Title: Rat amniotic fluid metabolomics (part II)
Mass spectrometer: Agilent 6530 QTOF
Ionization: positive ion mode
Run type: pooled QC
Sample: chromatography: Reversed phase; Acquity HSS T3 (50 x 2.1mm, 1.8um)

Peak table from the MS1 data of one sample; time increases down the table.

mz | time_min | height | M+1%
167.014 | 5.12 | 1.0e4 | -
126.984 | 5.13 | 7.2e3 | -
192.106 | 5.13 | 4.2e3 | -
172.552 | 5.19 | 7.1e3 | -
263.126 | 5.22 | 2.9e4 | -
288.213 | 5.24 | 2.7e4 | 16
351.861 | 5.24 | 5.8e3 | 55
488.327 | 5.25 | 2.0e4 | 27
201.134 | 5.25 | 1.5e4 | 13
173.137 | 5.25 | 1.1e4 | -
263.647 | 5.25 | 4.6e3 | -
206.058 | 5.31 | 2.2e4 | -
93.055 | 5.31 | 8.1e3 | 10
273.076 | 5.31 | 5.9e3 | -
138.063 | 5.31 | 1.5e4 | -
120.053 | 5.31 | 1.4e4 | -
268.004 | 5.36 | 2.3e4 | 12
309.031 | 5.36 | 5.2e3 | 19
232.995 | 5.36 | 7.3e3 | -
170.029 | 5.42 | 4.5e3 | -
402.464 | 5.43 | 4.0e3 | 53
351.858 | 5.46 | 1.2e4 | 65
126.992 | 5.46 | 7.1e3 | -
291.150 | 5.49 | 2.8e4 | 17
265.159 | 5.49 | 1.1e4 | 17
232.989 | 5.54 | 4.3e3 | -
313.172 | 5.56 | 8.6e3 | 39
289.480 | 5.56 | 9.9e3 | 51
231.123 | 5.56 | 4.5e3 | 14
197.131 | 5.59 | 2.3e4 | 12
443.246 | 5.61 | 6.3e3 | 84
379.713 | 5.62 | 4.5e3 | 47
158.005 | 5.68 | 5.8e3 | -
315.865 | 5.69 | 2.3e4 | 56
473.291 | 5.69 | 5.6e3 | 46
312.141 | 5.71 | 8.6e3 | 36
378.226 | 5.72 | 5.5e3 | 47
351.686 | 5.74 | 1.1e4 | 40
336.708 | 5.75 | 2.8e4 | 33
337.207 | 5.75 | 1.0e4 | 33
235.182 | 5.76 | 7.1e3 | -
280.183 | 5.76 | 5.0e3 | 36
363.206 | 5.79 | 4.4e3 | 46
483.939 | 5.80 | 4.9e3 | 71
387.202 | 5.82 | 9.0e3 | 42
158.047 | 5.87 | 7.0e3 | 15
279.042 | 5.87 | 6.3e3 | 11
386.815 | 5.87 | 4.3e3 | -
560.744 | 5.88 | 1.7e4 | 60
137.536 | 5.88 | 5.1e3 | -
601.331 | 5.89 | 5.3e3 | 35
319.138 | 5.90 | 6.4e3 | -
644.334 | 5.92 | 6.0e3 | 66
305.158 | 6.01 | 2.0e4 | 14
385.189 | 6.06 | 4.4e3 | -
375.453 | 6.06 | 2.8e4 | 41
375.703 | 6.06 | 2.3e4 | -
336.162 | 6.06 | 9.0e3 | 41
384.940 | 6.07 | 4.7e3 | 45
245.187 | 6.08 | 8.1e3 | 17
135.045 | 6.11 | 6.4e3 | -
472.277 | 6.13 | 6.5e3 | 25
319.167 | 6.16 | 4.2e3 | 28
559.310 | 6.16 | 6.3e3 | 29
263.141 | 6.17 | 1.2e4 | 18
292.646 | 6.18 | 6.1e3 | 47
415.231 | 6.18 | 4.6e3 | 18
444.250 | 6.20 | 7.2e3 | 56
391.712 | 6.21 | 6.5e3 | 14
160.134 | 6.32 | 3.1e4 | 12
114.128 | 6.33 | 6.9e3 | -
171.100 | 6.35 | 1.1e4 | 12
319.184 | 6.35 | 7.3e3 | 36
385.128 | 6.36 | 4.2e3 | 26
146.061 | 6.36 | 4.9e3 | 16
246.651 | 6.38 | 5.9e3 | 32
90.056 | 6.39 | 3.0e4 | 5
274.630 | 6.39 | 1.9e4 | 31
532.285 | 6.39 | 9.2e3 | 26
554.268 | 6.39 | 4.9e3 | 33
318.146 | 6.43 | 4.9e3 | 39
508.289 | 6.43 | 4.6e3 | -
597.337 | 6.43 | 4.3e3 | 42
232.148 | 6.45 | 7.5e3 | 46
347.716 | 6.45 | 4.6e3 | 32
388.220 | 6.48 | 4.1e3 | 37
529.093 | 6.50 | 4.7e3 | 29
153.127 | 6.55 | 4.9e3 | -
211.130 | 6.56 | 8.1e3 | -
668.373 | 6.57 | 2.1e4 | 35
353.664 | 6.57 | 1.8e4 | 39
236.113 | 6.57 | 1.1e4 | 39
690.354 | 6.57 | 5.6e3 | 39
712.337 | 6.57 | 4.7e3 | 43
171.100 | 6.58 | 4.4e3 | 15
401.186 | 6.59 | 8.8e3 | 39
619.288 | 6.59 | 8.6e3 | 88
757.399 | 6.60 | 8.8e3 | -
779.382 | 6.60 | 5.2e3 | 46
369.133 | 6.60 | 4.8e3 | 25
265.788 | 6.61 | 4.2e3 | 51
329.139 | 6.61 | 4.0e3 | 27
390.196 | 6.61 | 4.1e3 | -
139.112 | 6.62 | 5.9e3 | 16
758.403 | 6.62 | 4.1e3 | 25
390.659 | 6.64 | 7.7e3 | 43
742.353 | 6.64 | 6.7e3 | 43
340.199 | 6.65 | 7.0e3 | 49
340.530 | 6.66 | 4.1e3 | 35
183.065 | 6.72 | 4.9e3 | -
366.207 | 6.77 | 3.0e4 | 36
312.121 | 6.80 | 2.6e4 | 17
796.369 | 6.82 | 5.4e3 | 73
255.128 | 6.87 | 6.6e3 | -
439.265 | 6.87 | 4.2e3 | 24
362.212 | 6.89 | 1.1e4 | 42
396.893 | 6.92 | 9.5e3 | 76
298.169 | 6.92 | 5.4e3 | 35
363.165 | 6.93 | 1.1e4 | 20
500.595 | 6.94 | 8.2e3 | 74
385.246 | 6.97 | 1.5e4 | 22
448.233 | 6.97 | 4.0e3 | 80
592.806 | 6.97 | 3.9e3 | 62
260.186 | 7.02 | 2.2e4 | 17
528.793 | 7.03 | 1.6e4 | 60
327.201 | 7.03 | 7.3e3 | 16
344.229 | 7.03 | 5.2e3 | 21
365.513 | 7.03 | 4.5e3 | 57
183.079 | 7.04 | 4.1e3 | 16
297.138 | 7.07 | 4.8e3 | -
698.850 | 7.13 | 4.8e3 | 78
500.596 | 7.22 | 1.2e4 | 96
375.948 | 7.22 | 6.6e3 | -
375.698 | 7.22 | 8.1e3 | 43
215.126 | 7.27 | 6.5e3 | -
404.863 | 7.31 | 6.8e3 | 66
397.536 | 7.31 | 4.1e3 | -
402.858 | 7.32 | 4.8e3 | 70
595.800 | 7.32 | 3.9e3 | 58
629.629 | 7.33 | 8.1e3 | 98
283.008 | 7.37 | 7.3e3 | 15
143.032 | 7.37 | 4.9e3 | -
206.082 | 7.38 | 1.1e4 | -
385.678 | 7.39 | 5.9e3 | 50
228.064 | 7.39 | 5.9e3 | 27
751.374 | 7.39 | 5.5e3 | 86
385.927 | 7.39 | 5.4e3 | -
513.901 | 7.40 | 4.0e3 | 89
283.133 | 7.41 | 1.1e4 | 19
329.140 | 7.41 | 9.2e3 | 24
311.128 | 7.41 | 4.2e3 | -
203.077 | 7.41 | 4.0e3 | 22
182.566 | 7.42 | 8.3e3 | -
426.124 | 7.42 | 3.9e3 | 34
355.859 | 7.42 | 9.7e3 | 64
446.262 | 7.42 | 8.0e3 | -
404.493 | 7.44 | 6.2e3 | 60
587.260 | 7.45 | 1.3e4 | 61
598.252 | 7.45 | 5.9e3 | 60
375.517 | 7.46 | 1.7e4 | 73
447.251 | 7.51 | 9.9e3 | -
408.579 | 7.53 | 5.3e3 | 68
143.998 | 7.55 | 4.4e3 | -
447.584 | 7.58 | 7.7e3 | -
538.785 | 7.59 | 2.0e4 | 63
549.776 | 7.59 | 9.0e3 | 64
353.524 | 7.59 | 8.2e3 | 70
372.175 | 7.60 | 5.0e3 | 49
329.671 | 7.60 | 4.6e3 | 30
453.924 | 7.62 | 4.1e3 | 78
147.058 | 7.63 | 6.7e3 | 16
211.145 | 7.67 | 1.2e4 | 14
362.242 | 7.69 | 4.9e3 | 21
244.138 | 7.76 | 2.1e4 | 27
334.690 | 7.77 | 1.4e4 | 39
501.580 | 7.80 | 5.1e3 | 72
407.189 | 7.85 | 1.2e4 | 22
513.610 | 7.87 | 6.1e3 | 78
419.704 | 7.88 | 1.3e4 | 50
419.954 | 7.88 | 1.3e4 | -
211.144 | 7.88 | 6.3e3 | -
559.271 | 7.88 | 6.1e3 | 76
239.092 | 7.89 | 4.1e3 | -
450.743 | 7.92 | 1.4e4 | 48
431.744 | 7.93 | 4.1e3 | 49
256.111 | 7.94 | 2.5e4 | 15
371.228 | 7.95 | 9.0e3 | 19
205.092 | 7.95 | 6.1e3 | -
238.100 | 7.95 | 5.4e3 | -
304.212 | 7.96 | 5.6e3 | -
143.998 | 7.99 | 4.0e3 | -
196.131 | 8.03 | 5.9e3 | -
622.052 | 8.08 | 5.7e3 | 38
559.803 | 8.09 | 3.9e3 | -
211.144 | 8.10 | 7.4e3 | -
261.180 | 8.12 | 1.0e4 | 19
260.680 | 8.13 | 2.9e4 | 35
506.277 | 8.17 | 5.8e3 | -
366.843 | 8.17 | 1.5e4 | 68
253.641 | 8.17 | 7.1e3 | -
552.769 | 8.17 | 6.4e3 | 66
570.758 | 8.17 | 4.1e3 | 60
321.673 | 8.18 | 2.0e4 | 41
419.241 | 8.18 | 1.1e4 | 26
210.125 | 8.18 | 7.1e3 | 24
330.171 | 8.18 | 4.1e3 | 42
218.013 | 8.19 | 4.2e3 | 16
378.540 | 8.21 | 6.3e3 | 69
197.079 | 8.27 | 5.1e3 | -
206.997 | 8.28 | 6.3e3 | -
203.026 | 8.28 | 6.1e3 | -
220.028 | 8.28 | 4.0e3 | -
249.011 | 8.29 | 1.0e4 | 18
248.023 | 8.29 | 8.0e3 | -
243.045 | 8.29 | 7.8e3 | 18
217.992 | 8.29 | 7.3e3 | 18
283.029 | 8.29 | 6.4e3 | 17
160.991 | 8.30 | 1.5e4 | 9
324.054 | 8.30 | 6.4e3 | 26
332.218 | 8.31 | 4.0e3 | 21
678.367 | 8.32 | 5.6e3 | 73
560.781 | 8.35 | 4.3e3 | 62
366.862 | 8.36 | 7.4e3 | 59
379.511 | 8.37 | 1.3e4 | 57
482.764 | 8.37 | 1.8e4 | 56
130.065 | 8.40 | 9.0e3 | 14
107.513 | 8.40 | 6.3e3 | -
128.026 | 8.41 | 1.2e4 | 13
198.053 | 8.41 | 6.4e3 | -
260.025 | 8.41 | 4.6e3 | -
318.182 | 8.45 | 4.1e3 | 25
544.195 | 8.47 | 4.7e3 | -
395.216 | 8.48 | 4.3e3 | 41
183.067 | 8.49 | 1.8e4 | -
271.080 | 8.49 | 8.7e3 | 15
190.089 | 8.49 | 6.2e3 | 25
741.744 | 8.49 | 5.9e3 | 89
169.576 | 8.49 | 5.0e3 | -
429.090 | 8.49 | 4.3e3 | 28
214.069 | 8.49 | 4.2e3 | 29
212.084 | 8.50 | 1.6e4 | 25
234.581 | 8.50 | 1.1e4 | -
731.238 | 8.50 | 8.6e3 | 41
335.124 | 8.50 | 5.1e3 | 38
204.561 | 8.50 | 4.7e3 | -
386.636 | 8.51 | 3.0e4 | 45
364.176 | 8.51 | 2.7e4 | 22
265.123 | 8.51 | 1.5e4 | 23
885.335 | 8.51 | 1.0e4 | 101
299.164 | 8.51 | 9.2e3 | 22
737.255 | 8.51 | 7.3e3 | 45
301.145 | 8.51 | 6.8e3 | -
304.124 | 8.51 | 6.5e3 | 42
473.115 | 8.51 | 5.1e3 | 32
427.091 | 8.52 | 1.2e4 | 24
741.243 | 8.52 | 7.1e3 | 73
773.232 | 8.52 | 5.9e3 | 49
297.149 | 8.52 | 5.3e3 | 24
904.308 | 8.52 | 5.0e3 | 107
191.571 | 8.52 | 4.9e3 | 36
347.151 | 8.52 | 4.9e3 | 33
431.102 | 8.52 | 2.1e4 | 27
203.079 | 8.53 | 2.1e4 | 23
673.324 | 8.53 | 4.0e3 | 70
213.566 | 8.54 | 1.5e4 | -
304.211 | 8.55 | 8.6e3 | 18
613.114 | 8.58 | 9.8e3 | 27
341.171 | 8.58 | 5.3e3 | 55
422.558 | 8.59 | 1.3e4 | 39
296.071 | 8.60 | 2.1e4 | 15
632.333 | 8.60 | 7.2e3 | 77
643.328 | 8.61 | 5.0e3 | 59
167.512 | 8.61 | 4.0e3 | -
454.591 | 8.66 | 2.7e4 | 78
451.216 | 8.66 | 1.0e4 | 23
455.589 | 8.66 | 4.0e3 | -
312.119 | 8.67 | 4.7e3 | 21
344.711 | 8.71 | 6.0e3 | 53
403.251 | 8.73 | 5.2e3 | 24
415.258 | 8.74 | 7.6e3 | 23
413.276 | 8.75 | 1.6e4 | 24
432.280 | 8.75 | 5.4e3 | 23
527.529 | 8.78 | 1.5e4 | 77
527.780 | 8.79 | 1.8e4 | 34
527.531 | 8.79 | 1.6e4 | 76
703.039 | 8.80 | 8.3e3 | 107
400.170 | 8.80 | 4.6e3 | 26
367.489 | 8.83 | 8.3e3 | 61
690.827 | 8.87 | 4.1e3 | 52
285.149 | 8.92 | 1.2e4 | 21
433.118 | 8.92 | 6.9e3 | 25
226.082 | 8.92 | 6.2e3 | 28
303.159 | 8.92 | 2.9e4 | 20
235.087 | 8.92 | 1.8e4 | 31
371.148 | 8.92 | 9.7e3 | 20
205.568 | 8.92 | 8.2e3 | -
183.573 | 8.92 | 6.0e3 | 25
204.086 | 8.92 | 4.5e3 | 33
241.159 | 8.93 | 5.0e3 | 24
589.781 | 8.94 | 8.5e3 | 96
590.031 | 8.96 | 1.0e4 | 41
517.750 | 8.96 | 6.3e3 | 67
786.035 | 8.96 | 3.9e3 | 131
455.235 | 9.03 | 1.2e4 | 58
632.303 | 9.07 | 4.6e3 | 66
369.858 | 9.08 | 9.4e3 | 67
456.590 | 9.09 | 6.9e3 | 75
675.818 | 9.14 | 8.3e3 | 74
411.719 | 9.15 | 2.0e4 | 57
507.237 | 9.17 | 5.1e3 | 86
743.393 | 9.19 | 2.9e4 | 39
391.175 | 9.19 | 1.5e4 | 34
372.201 | 9.19 | 1.4e4 | 43
261.121 | 9.21 | 4.7e3 | -
644.330 | 9.21 | 4.3e3 | 15
394.665 | 9.22 | 1.7e4 | -
779.839 | 9.22 | 1.2e4 | 77
643.331 | 9.22 | 1.2e4 | 76
403.902 | 9.22 | 4.2e3 | 43
394.416 | 9.23 | 2.0e4 | 42
512.902 | 9.23 | 1.8e4 | 80
787.822 | 9.23 | 7.5e3 | 77
530.539 | 9.23 | 4.6e3 | 123
538.199 | 9.23 | 4.1e3 | 71
467.004 | 9.25 | 4.0e3 | 60
467.256 | 9.26 | 4.5e3 | -
689.336 | 9.27 | 6.2e3 | 45
712.403 | 9.33 | 1.2e4 | 73
366.193 | 9.33 | 9.2e3 | 34
366.443 | 9.33 | 6.5e3 | -
221.080 | 9.33 | 5.6e3 | -
487.921 | 9.33 | 5.7e3 | 79
181.084 | 9.33 | 4.3e3 | 17
495.243 | 9.38 | 6.9e3 | 25
481.759 | 9.40 | 8.9e3 | -
483.924 | 9.41 | 4.9e3 | 75
481.261 | 9.47 | 2.9e4 | 24
578.546 | 9.47 | 1.1e4 | 45
578.296 | 9.47 | 8.6e3 | 96
459.282 | 9.47 | 5.7e3 | 24
308.050 | 9.47 | 4.8e3 | -
372.159 | 9.50 | 1.9e4 | 27
496.549 | 9.52 | 3.9e3 | 88
733.330 | 9.53 | 3.0e4 | 75
501.871 | 9.53 | 1.3e4 | 78
444.283 | 9.58 | 7.9e3 | -
404.241 | 9.61 | 5.3e3 | 37
460.735 | 9.63 | 1.2e4 | 53
873.875 | 9.68 | 4.8e3 | 108
184.993 | 9.68 | 4.2e3 | -
242.131 | 9.77 | 4.0e3 | -
662.294 | 9.78 | 4.2e3 | 62
352.211 | 9.78 | 6.2e3 | 82
518.769 | 9.81 | 8.0e3 | 75
498.725 | 9.82 | 1.3e4 | 57
519.020 | 9.82 | 1.1e4 | 7
286.203 | 9.83 | 1.9e4 | 17
211.131 | 9.85 | 1.9e4 | 13
471.738 | 9.87 | 1.6e4 | 51
554.283 | 9.87 | 1.1e4 | 71
514.027 | 9.91 | 1.2e4 | 32
513.777 | 9.91 | 1.1e4 | 84
567.525 | 9.93 | 4.8e3 | 102
239.093 | 9.93 | 1.9e4 | -
279.085 | 9.93 | 1.3e4 | 16
567.774 | 9.93 | 7.3e3 | -
159.537 | 9.93 | 4.7e3 | -
139.025 | 9.94 | 3.9e3 | -
510.769 | 9.96 | 6.3e3 | 57
760.392 | 9.98 | 7.4e3 | 42
651.006 | 9.99 | 7.5e3 | 95
475.326 | 9.99 | 6.6e3 | 28
184.991 | 10.00 | 3.9e3 | -
539.268 | 10.03 | 4.6e3 | 26
107.071 | 10.05 | 5.3e3 | -
313.156 | 10.06 | 3.0e4 | 29
163.133 | 10.06 | 1.5e4 | -
406.202 | 10.06 | 5.2e3 | -
405.063 | 10.07 | 2.5e4 | -
617.321 | 10.07 | 2.4e4 | 68
625.304 | 10.07 | 1.3e4 | 76
362.675 | 10.07 | 1.3e4 | 39
244.664 | 10.07 | 9.5e3 | 30
488.320 | 10.07 | 9.3e3 | 28
422.194 | 10.07 | 8.8e3 | 109
628.311 | 10.07 | 8.5e3 | 83
412.543 | 10.07 | 7.0e3 | 67
462.734 | 10.07 | 5.4e3 | 56
353.671 | 10.07 | 5.3e3 | 53
288.204 | 10.07 | 5.2e3 | -
429.854 | 10.07 | 4.3e3 | 82
636.294 | 10.07 | 4.1e3 | 67
313.406 | 10.08 | 2.2e4 | -
525.290 | 10.11 | 1.7e4 | 27
205.084 | 10.16 | 1.2e4 | -
217.048 | 10.18 | 4.8e3 | 14
486.742 | 10.19 | 8.0e3 | 30
486.492 | 10.19 | 7.6e3 | 62
563.329 | 10.19 | 6.6e3 | 70
207.159 | 10.23 | 9.2e3 | 16
